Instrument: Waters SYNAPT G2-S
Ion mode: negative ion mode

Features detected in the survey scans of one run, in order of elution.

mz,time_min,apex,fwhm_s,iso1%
446.905,4.53,1.1e3,144,-
178.051,4.53,5.1e2,12,-
366.082,4.53,3.4e2,14,-
592.873,4.55,5.0e2,84,-
158.083,4.55,4.7e2,5,-
189.113,4.55,4.6e2,4,-
224.938,4.56,1.1e3,110,-
401.156,4.56,1.0e3,6,21
423.139,4.56,7.6e2,5,-
131.062,4.56,5.1e2,10,-
249.963,4.56,5.0e2,40,-
378.918,4.61,2.3e3,166,-
121.030,4.64,8.6e2,7,-
366.929,4.64,4.8e2,28,-
317.951,4.64,3.9e2,19,-
394.161,4.68,2.2e3,4,-
443.167,4.68,6.6e2,4,-
434.917,4.68,5.0e2,9,-
416.143,4.68,4.0e2,4,-
386.131,4.68,3.6e2,9,-
392.884,4.71,4.0e2,11,-
131.071,4.73,3.7e2,8,-
363.120,4.73,3.6e2,7,-
447.066,4.75,2.3e3,6,17
255.089,4.75,2.1e3,5,-
375.130,4.75,1.8e3,5,-
232.925,4.75,8.0e2,32,-
660.860,4.75,3.9e2,10,-
398.902,4.75,3.6e2,14,-
158.083,4.76,9.0e2,10,-
260.053,4.76,8.0e2,6,-
192.066,4.76,5.4e2,8,-
403.076,4.76,5.0e2,7,-
444.867,4.76,4.1e2,30,-
226.070,4.76,3.8e2,8,-
337.039,4.76,3.4e2,5,-
654.843,4.79,5.7e2,40,-
524.885,4.79,5.6e2,105,-
178.949,4.81,3.6e2,31,-
520.909,4.83,1.5e3,144,-
656.883,4.83,5.8e2,57,-
295.128,4.83,5.4e2,9,-
379.212,4.83,4.9e2,6,-
325.126,4.83,4.4e2,6,-
495.208,4.84,9.2e2,4,-
298.943,4.84,8.0e2,152,-
285.170,4.84,7.5e2,4,-
323.221,4.84,3.8e2,15,-
168.989,4.90,2.0e3,33,-
586.856,4.90,8.6e2,13,-
212.093,4.90,4.6e2,10,-
580.839,4.90,3.4e2,20,-
172.097,4.91,7.3e2,8,-
249.963,4.91,4.0e2,15,-
566.073,4.91,3.4e2,7,-
244.888,4.93,4.5e2,11,-
160.040,4.93,3.7e2,3,-
514.893,4.95,1.1e3,60,-
370.069,4.95,8.4e2,6,-
483.097,4.95,6.0e2,5,-
218.983,4.95,4.0e2,24,-
348.087,4.98,1.2e3,6,-
436.173,4.98,6.7e2,5,-
458.154,4.98,5.5e2,6,-
418.160,4.98,3.7e2,5,-
456.899,4.99,5.7e2,70,-
466.888,4.99,3.7e2,13,-
718.853,4.99,3.6e2,25,-
466.127,5.01,5.7e2,3,-
145.066,5.01,3.5e2,7,-
323.015,5.01,3.5e2,7,-
648.827,5.01,3.5e2,25,-
102.957,5.03,6.2e2,45,-
453.925,5.03,3.7e2,20,-
261.125,5.04,1.3e3,7,12
588.896,5.04,1.1e3,122,-
329.111,5.06,6.2e2,7,-
256.910,5.08,3.4e2,22,-
241.072,5.08,3.4e2,10,-
207.012,5.10,2.2e3,9,10
582.879,5.10,7.9e2,75,-
246.038,5.10,3.8e2,3,-
602.828,5.11,4.9e2,21,-
314.025,5.11,3.4e2,6,-
293.063,5.13,1.2e3,6,-
192.067,5.13,7.0e2,10,-
240.085,5.13,6.7e2,8,-
186.932,5.13,3.8e2,10,-
172.098,5.16,1.4e3,8,-
130.087,5.16,9.8e2,7,-
284.932,5.16,3.8e2,4,-
404.192,5.18,2.8e3,7,21
765.383,5.18,1.1e3,5,-
472.179,5.18,8.8e2,7,-
376.141,5.18,5.1e2,6,-
178.933,5.19,5.1e2,51,-
215.093,5.21,3.6e2,7,-
360.974,5.21,3.5e2,30,-
332.207,5.24,1.0e3,9,-
201.113,5.24,9.2e2,4,-
269.100,5.24,6.3e2,4,-
330.191,5.24,5.0e2,12,-
322.908,5.24,3.6e2,11,-
452.922,5.26,2.2e3,165,-
440.887,5.26,4.3e2,20,-
314.907,5.26,4.1e2,33,-
512.850,5.26,4.1e2,7,-
376.233,5.28,1.2e3,28,-
308.917,5.30,3.7e2,17,-
384.935,5.31,2.8e3,168,-
284.078,5.31,1.8e3,6,-
241.072,5.31,4.7e2,7,-
208.062,5.34,9.0e2,5,-
288.182,5.34,3.7e2,11,-
298.031,5.34,3.6e2,5,-
131.062,5.36,9.3e2,6,-
172.098,5.36,8.8e2,7,-
172.958,5.36,5.5e2,16,-
521.914,5.36,3.7e2,11,-
223.095,5.38,4.8e2,6,-
381.213,5.38,4.3e2,4,-
155.108,5.38,3.9e2,11,-
238.932,5.39,7.2e2,121,-
400.195,5.39,4.6e2,12,-
165.056,5.39,3.7e2,7,-
502.903,5.39,3.5e2,23,-
364.179,5.41,1.4e3,5,-
146.961,5.41,1.4e3,163,-
157.088,5.41,6.9e2,6,-
270.095,5.43,2.5e3,7,16
332.207,5.43,1.1e3,14,23
158.118,5.43,5.6e2,4,-
338.083,5.43,5.6e2,5,-
542.044,5.43,4.0e2,5,-
381.106,5.44,1.4e3,5,-
406.071,5.44,4.9e2,4,-
332.065,5.44,3.5e2,4,-
359.124,5.46,2.9e3,5,19
403.089,5.46,1.4e3,4,-
315.135,5.46,9.5e2,5,-
239.903,5.46,6.4e2,6,-
615.348,5.46,3.8e2,4,-
306.919,5.48,6.5e2,53,-
257.034,5.48,5.6e2,8,-
332.115,5.48,4.6e2,4,-
233.043,5.48,3.6e2,12,-
173.082,5.50,3.3e3,7,15
180.973,5.50,3.0e3,228,-
263.051,5.50,2.2e3,9,-
331.038,5.50,1.1e3,8,-
111.082,5.50,9.0e2,7,-
399.025,5.50,6.8e2,8,-
325.023,5.50,3.8e2,6,-
206.082,5.52,2.1e3,8,-
382.895,5.52,7.7e2,55,-
274.069,5.52,7.2e2,8,-
164.071,5.52,4.1e2,6,-
272.883,5.52,4.0e2,19,-
265.077,5.52,3.7e2,7,-
370.042,5.54,4.0e2,7,-
580.024,5.54,3.4e2,5,-
74.025,5.56,1.4e3,7,-
284.078,5.56,1.1e3,7,-
302.055,5.56,9.6e2,7,-
308.072,5.56,6.2e2,7,-
434.913,5.56,5.5e2,8,-
241.073,5.56,5.0e2,6,-
256.052,5.56,3.4e2,4,-
444.047,5.58,7.4e2,7,-
381.228,5.59,2.2e3,5,28
304.914,5.59,1.0e3,105,-
449.215,5.59,8.5e2,6,-
199.007,5.59,7.1e2,14,-
582.874,5.59,5.8e2,3,-
254.909,5.61,3.6e2,9,-
778.367,5.63,6.1e2,3,-
212.093,5.63,4.4e2,6,-
354.988,5.64,5.3e2,3,-
208.961,5.64,4.6e2,18,-
333.007,5.66,6.5e2,9,-
345.109,5.66,6.1e2,3,-
257.129,5.66,5.0e2,4,-
413.132,5.66,3.8e2,7,-
199.053,5.66,3.5e2,11,-
330.192,5.68,1.5e3,7,18
357.109,5.68,7.2e2,8,-
244.889,5.68,4.5e2,8,-
444.866,5.68,4.1e2,39,-
304.080,5.71,1.3e3,6,-
450.882,5.71,1.1e3,111,-
186.930,5.71,4.1e2,29,-
395.207,5.72,5.5e2,7,-
323.219,5.72,4.1e2,34,-
269.046,5.74,6.6e2,8,-
528.265,5.74,4.4e2,5,-
592.876,5.74,3.8e2,15,-
310.931,5.78,1.9e3,160,-
295.081,5.78,4.4e2,3,-
254.926,5.78,4.0e2,29,-
204.066,5.79,1.5e3,4,-
269.060,5.79,5.0e2,4,-
272.054,5.79,4.5e2,4,-
242.943,5.81,3.3e3,168,-
102.972,5.81,4.0e2,50,-
292.926,5.83,6.4e2,134,-
348.149,5.83,3.6e2,11,-
256.119,5.84,1.0e3,10,-
514.892,5.84,9.3e2,42,-
470.172,5.84,6.6e2,6,-
325.125,5.84,5.5e2,5,-
319.064,5.84,4.1e2,5,-
157.087,5.84,4.1e2,19,-
368.889,5.84,3.9e2,13,-
398.901,5.84,3.8e2,8,-
351.216,5.84,3.6e2,6,-
162.026,5.84,3.6e2,14,-
324.106,5.86,6.5e2,8,-
330.914,5.86,4.4e2,26,-
586.253,5.89,4.5e2,6,-
456.894,5.89,4.1e2,13,-
179.028,5.91,9.8e2,7,-
260.932,5.91,6.6e2,6,-
262.929,5.91,5.9e2,13,-
641.312,5.91,5.2e2,7,-
317.951,5.91,3.7e2,43,-
447.198,5.92,1.7e3,4,25
226.109,5.92,1.4e3,8,-
330.191,5.92,1.0e3,9,22
640.811,5.92,3.6e2,7,-
602.831,5.94,4.3e2,25,-
288.181,5.96,7.7e2,4,-
420.121,5.96,7.7e2,3,-
275.104,5.96,4.3e2,4,-
530.278,5.98,1.8e3,8,-
165.979,5.98,1.7e3,4,-
387.202,5.98,1.1e3,6,-
388.995,5.99,2.0e3,8,27
179.074,5.99,5.0e2,4,-
265.144,5.99,4.3e2,3,-
131.062,5.99,4.2e2,7,-
279.233,6.01,4.2e2,39,-
500.268,6.03,2.0e3,5,-
424.154,6.03,1.0e3,5,-
137.024,6.03,5.6e2,27,-
514.284,6.04,2.8e3,10,-
130.966,6.04,2.7e3,170,-
568.255,6.04,6.8e2,4,-
229.108,6.04,5.6e2,6,-
281.248,6.04,4.8e2,36,-
176.929,6.04,3.9e2,7,-
267.085,6.04,3.6e2,9,-
381.227,6.04,3.3e2,9,-
199.097,6.07,7.5e2,4,-
251.090,6.07,3.9e2,12,-
144.046,6.09,1.8e3,7,-
349.201,6.09,1.1e3,5,-
417.118,6.09,9.7e2,7,-
439.100,6.09,4.4e2,7,-
624.371,6.09,4.0e2,3,-
290.104,6.11,8.7e2,5,-
165.979,6.11,7.7e2,4,-
204.066,6.11,4.5e2,4,-
434.913,6.11,3.5e2,12,-
389.030,6.12,1.2e3,8,24
515.286,6.12,1.0e3,4,18
399.057,6.12,9.4e2,4,-
288.181,6.12,7.7e2,4,-
124.008,6.12,4.9e2,18,-
404.994,6.12,4.6e2,6,-
219.061,6.12,4.6e2,4,-
249.032,6.12,4.4e2,5,-
534.843,6.12,3.8e2,31,-
358.998,6.12,3.7e2,6,-
241.087,6.14,1.0e3,8,-
478.999,6.14,8.2e2,6,-
546.986,6.14,6.4e2,8,-
411.012,6.14,6.2e2,6,-
257.082,6.14,4.8e2,6,-
360.236,6.14,4.6e2,4,-
676.335,6.14,4.1e2,3,-
218.983,6.14,3.9e2,15,-
356.168,6.14,3.6e2,5,-
314.197,6.16,3.1e3,5,17
819.385,6.16,1.1e3,4,-
244.155,6.16,1.1e3,3,-
382.184,6.16,1.0e3,4,-
351.217,6.16,9.8e2,3,-
349.002,6.16,8.6e2,7,-
315.098,6.16,7.6e2,8,-
1088.517,6.18,5.3e2,5,93
512.264,6.18,4.2e2,13,-
482.199,6.19,1.3e3,9,-
351.054,6.19,1.2e3,12,21
414.212,6.19,8.2e2,11,24
613.768,6.19,7.2e2,4,-
164.928,6.19,6.1e2,12,-
303.138,6.19,5.1e2,4,-
358.091,6.19,4.9e2,8,-
323.222,6.19,3.4e2,15,-
670.350,6.21,2.0e3,5,28
121.030,6.21,1.9e3,7,-
189.017,6.21,1.7e3,6,-
250.987,6.21,1.4e3,4,-
324.991,6.21,7.7e2,4,-
260.092,6.21,6.7e2,8,-
403.088,6.23,3.5e3,5,-
315.134,6.23,2.3e3,5,-
343.139,6.23,1.4e3,6,-
598.265,6.23,1.1e3,5,-
163.061,6.23,1.1e3,5,-
471.075,6.23,9.7e2,5,-
304.061,6.26,3.1e3,5,-
326.042,6.26,2.7e3,5,-
428.225,6.26,2.6e3,5,-
251.049,6.26,2.2e3,9,-
338.160,6.26,1.7e3,5,-
167.975,6.26,1.2e3,5,-
255.114,6.26,8.8e2,7,-
394.887,6.26,8.8e2,8,-
393.064,6.26,3.6e2,7,-
321.082,6.26,3.4e2,6,-
358.223,6.27,3.0e3,6,17
345.170,6.27,1.6e3,5,-
390.065,6.27,1.4e3,7,-
426.210,6.27,9.2e2,7,-
354.156,6.27,8.0e2,7,-
191.074,6.27,7.2e2,4,-
304.121,6.27,4.0e2,9,-
399.057,6.29,1.9e3,4,-
208.073,6.29,1.0e3,4,-
313.118,6.29,9.8e2,3,-
203.033,6.29,8.5e2,4,-
279.125,6.29,4.7e2,11,-
231.123,6.31,2.0e3,5,-
169.087,6.31,4.1e2,4,-
420.122,6.31,3.9e2,6,-
345.054,6.32,2.9e3,5,-
271.050,6.32,2.1e3,5,-
413.041,6.32,1.8e3,4,-
607.227,6.32,1.6e3,4,-
314.196,6.32,1.1e3,4,-
169.123,6.32,1.0e3,6,-
151.113,6.32,1.0e3,5,-
269.045,6.32,9.7e2,5,-
629.207,6.32,9.3e2,4,-
549.014,6.32,7.4e2,4,-
481.030,6.32,7.1e2,3,-
585.335,6.32,6.1e2,4,-
556.304,6.32,5.8e2,4,-
237.111,6.32,5.0e2,7,-
378.154,6.32,3.7e2,11,-
315.097,6.34,1.5e3,5,-
213.113,6.34,1.2e3,5,-
544.293,6.34,6.3e2,5,-
978.451,6.34,5.3e2,3,-
363.166,6.34,4.9e2,9,-
289.070,6.34,4.9e2,5,-
763.511,6.34,4.4e2,11,-
363.181,6.34,3.7e2,13,-
171.103,6.36,1.6e3,4,-
239.091,6.36,7.7e2,5,-
346.131,6.36,6.9e2,4,-
516.293,6.36,5.9e2,4,-
154.063,6.36,3.5e2,14,-
382.220,6.38,3.2e3,4,-
496.213,6.38,2.6e3,3,-
138.020,6.38,1.2e3,5,-
384.200,6.38,1.1e3,8,23
441.130,6.38,4.8e2,6,-
201.113,6.39,5.8e2,4,-
518.193,6.39,4.2e2,6,-
660.341,6.41,1.9e3,6,-
324.119,6.41,1.3e3,9,29
855.218,6.41,1.1e3,9,-
149.061,6.41,4.0e2,5,-
938.174,6.41,3.9e2,6,-
636.192,6.44,6.0e2,8,-
740.227,6.44,4.8e2,6,-
870.183,6.44,3.9e2,9,-
735.218,6.44,3.6e2,8,-
536.265,6.46,3.1e3,8,24
356.153,6.46,1.9e3,5,-
484.272,6.46,1.7e3,3,-
666.225,6.46,1.7e3,8,23
853.480,6.46,4.5e2,6,-
777.205,6.46,4.4e2,7,-
844.193,6.46,4.3e2,8,-
337.124,6.46,3.9e2,6,-
510.251,6.47,3.3e3,5,44
922.204,6.47,1.3e3,8,40
599.260,6.47,1.3e3,9,23
541.336,6.47,1.2e3,4,-
640.229,6.47,1.1e3,8,49
317.216,6.47,6.7e2,11,-
990.191,6.47,5.9e2,9,-
570.326,6.47,5.7e2,5,-
672.238,6.47,5.2e2,7,35
324.145,6.47,4.8e2,11,-
568.203,6.47,3.9e2,8,-
750.183,6.47,3.4e2,4,-
